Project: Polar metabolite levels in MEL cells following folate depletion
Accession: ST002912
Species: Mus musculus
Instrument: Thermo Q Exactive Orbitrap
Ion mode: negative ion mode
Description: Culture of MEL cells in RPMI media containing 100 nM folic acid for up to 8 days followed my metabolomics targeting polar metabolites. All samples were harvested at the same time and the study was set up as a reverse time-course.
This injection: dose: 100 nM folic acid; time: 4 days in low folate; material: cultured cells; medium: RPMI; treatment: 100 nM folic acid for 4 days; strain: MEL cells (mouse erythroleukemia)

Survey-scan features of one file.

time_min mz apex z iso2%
8.13 151.997 4.8e4 - -
8.13 120.973 4.5e4 - -
8.13 250.948 4.3e4 - -
8.13 234.043 4.0e4 - -
8.13 123.057 3.5e4 - -
8.13 113.000 3.2e4 - -
8.17 218.031 4.2e5 - -
8.17 385.053 1.6e5 - -
8.17 219.176 1.5e5 - -
8.17 380.049 9.4e4 - -
8.17 129.015 8.8e4 - -
8.17 151.002 6.2e4 - -
8.17 257.968 5.7e4 - -
8.17 211.035 4.9e4 - -
8.17 124.041 4.8e4 - -
8.17 175.062 4.0e4 - -
8.17 238.128 3.7e4 - -
8.17 226.182 3.4e4 - -
8.17 191.108 2.9e4 - -
8.17 364.986 2.8e4 - -
8.21 96.978 2.7e5 - -
8.21 94.993 1.2e5 - -
8.21 171.078 1.1e5 - -
8.21 156.944 9.3e4 - -
8.21 143.035 5.1e4 - -
8.21 131.018 4.3e4 - -
8.21 321.014 4.1e4 - -
8.21 221.083 3.8e4 - -
8.21 112.004 3.6e4 - -
8.21 242.177 3.3e4 - -
8.21 163.113 3.3e4 - -
8.21 176.029 3.3e4 - -
8.21 170.083 2.7e4 - -
8.21 127.077 2.6e4 - -
8.25 164.039 1.5e5 - -
8.25 243.063 1.3e5 - -
8.25 88.041 8.2e4 - -
8.25 173.082 7.0e4 - -
8.25 149.034 6.8e4 - -
8.25 170.053 6.3e4 - -
8.25 134.047 5.7e4 - -
8.25 373.023 5.3e4 - -
8.25 94.984 4.9e4 - -
8.25 116.935 4.5e4 - -
8.25 309.035 4.5e4 - -
8.25 485.206 3.6e4 - -
8.25 154.960 3.4e4 - -
8.25 125.036 3.4e4 - -
8.25 112.024 3.3e4 - -
8.25 254.221 3.3e4 - -
8.25 319.032 2.6e4 - -
8.28 232.925 1.1e5 - -
8.28 245.115 1.1e5 - -
8.28 154.948 8.9e4 - -
8.28 129.025 8.4e4 - -
8.28 164.981 7.6e4 - -
8.28 212.990 6.5e4 - -
8.28 94.978 5.7e4 - -
8.28 142.015 5.0e4 - -
8.28 109.041 4.2e4 - -
8.32 277.105 2.4e5 - -
8.32 369.009 4.6e4 - -
8.32 112.041 4.6e4 - -
8.32 140.072 4.0e4 - -
8.32 274.020 2.9e4 - -
8.36 133.015 3.2e5 - -
8.36 172.002 3.0e5 - -
8.36 96.978 2.9e5 - -
8.36 378.099 2.0e5 - -
8.36 257.042 1.7e5 - -
8.36 337.042 1.2e5 - -
8.36 202.073 1.0e5 - -
8.36 170.994 1.0e5 - -
8.36 190.008 9.3e4 - -
8.36 172.971 8.2e4 - -
8.36 204.015 6.6e4 - -
8.36 168.082 5.5e4 - -
8.36 154.015 5.2e4 - -
8.36 114.952 3.3e4 - -
8.36 407.064 3.1e4 - -
8.36 128.981 2.9e4 - -
8.40 305.046 3.4e5 - -
8.40 267.026 3.2e5 - -
8.40 181.072 2.3e5 - -
8.40 232.984 2.2e5 - -
8.40 401.014 2.0e5 - -
8.40 128.983 1.6e5 - -
8.40 195.051 1.5e5 - -
8.40 243.028 1.3e5 - -
8.40 205.000 1.1e5 - -
8.40 406.045 1.1e5 - -
8.40 130.999 8.8e4 - -
8.40 125.900 8.4e4 - -
8.40 201.052 6.5e4 - -
8.40 121.041 4.2e4 - -
8.40 145.062 4.0e4 - -
8.42 513.076 2.5e4 - -
8.44 355.053 5.4e5 1 -
8.44 365.054 5.2e5 - -
8.44 132.868 4.8e5 - -
8.44 103.004 4.6e5 - -
8.44 76.970 3.9e5 - -
8.44 90.972 3.5e5 - -
8.44 437.072 2.8e5 - -
8.44 409.045 2.6e5 - -
8.44 664.121 2.4e5 - -
8.44 116.983 2.0e5 - -
8.44 363.039 2.0e5 - -
8.44 435.056 1.5e5 - -
8.44 74.994 1.4e5 - -
8.44 379.017 1.4e5 - -
8.44 353.037 5.8e4 - -
8.44 122.025 4.4e4 - -
8.48 334.047 5.4e5 - -
8.48 353.054 5.4e5 - -
8.48 357.069 5.2e5 1 -
8.48 307.049 4.8e5 - -
8.48 308.068 3.9e5 - -
8.48 572.082 2.7e5 - -
8.48 135.036 2.6e5 - -
8.48 352.070 2.3e5 - -
8.48 135.035 2.3e5 - -
8.48 157.012 2.1e5 - -
8.48 350.054 2.0e5 - -
8.48 306.052 1.4e5 - -
8.48 269.015 9.8e4 - -
8.48 84.046 9.1e4 - -
8.48 127.975 6.0e4 - -
8.52 309.047 2.8e5 - -
8.52 192.989 2.8e5 - -
8.52 334.060 2.2e5 - -
8.52 444.083 1.7e5 - -
8.52 74.962 1.7e5 - -
8.52 310.014 1.7e5 - -
8.52 156.031 1.1e5 - -
8.52 326.074 9.7e4 - -
8.52 162.023 8.5e4 - -
8.52 174.078 7.8e4 - -
8.52 161.027 7.6e4 - -
8.52 78.919 7.6e4 - -
8.52 334.993 6.4e4 - -
8.55 195.811 4.4e5 - -
8.55 199.806 4.4e5 - -
8.55 200.021 4.2e5 - -
8.55 166.976 3.4e5 - -
8.59 134.895 3.5e5 - -
8.59 239.004 3.3e5 - -
8.59 96.973 1.8e5 - -
8.59 136.892 1.5e5 - -
8.59 229.108 8.2e4 - -
8.59 217.049 7.2e4 - -
8.63 263.089 4.7e5 - -
8.63 288.032 4.5e5 - -
8.63 246.058 4.0e5 - -
8.63 175.014 2.4e5 - -
8.63 126.904 2.3e5 - -
8.63 320.093 2.3e5 - -
8.63 348.088 2.1e5 - -
8.63 96.966 2.1e5 - -
8.63 248.055 1.6e5 - -
8.63 208.047 1.4e5 - -
8.63 145.062 1.3e5 - -
8.63 290.029 1.2e5 - -
8.63 238.008 1.0e5 - -
8.67 144.870 4.0e5 - -
8.67 372.972 2.6e5 - -
8.67 313.005 2.1e5 - -
8.67 226.905 2.0e5 - -
8.67 152.884 1.4e5 - -
8.67 254.939 1.3e5 - -
8.67 132.955 1.3e5 - -
8.71 146.867 5.0e5 - -
8.71 108.902 3.2e5 - -
8.71 130.958 3.2e5 - -
8.71 198.955 3.0e5 - -
8.71 252.942 3.0e5 - -
8.71 96.922 2.8e5 - -
8.71 274.178 2.3e5 - -
8.71 96.973 2.2e5 - -
8.71 358.127 2.2e5 - -
8.71 112.923 2.0e5 - -
8.71 150.887 1.6e5 - -
8.71 217.017 1.6e5 - -
8.71 99.970 1.5e5 - -
8.71 134.884 1.1e5 - -
8.71 144.968 1.1e5 - -
8.71 127.015 1.0e5 - -
8.74 319.008 5.0e5 - -
8.74 286.913 4.6e5 - -
8.74 152.996 4.4e5 - -
8.74 242.008 4.4e5 - -
8.74 182.988 3.9e5 - -
8.74 288.910 2.5e5 - -
8.74 226.885 2.1e5 - -
8.74 321.005 2.0e5 - -
8.74 154.993 1.3e5 - -
8.78 216.994 4.5e5 - -
8.78 283.031 3.5e5 - -
8.78 112.986 3.3e5 - -
8.78 196.986 3.2e5 - -
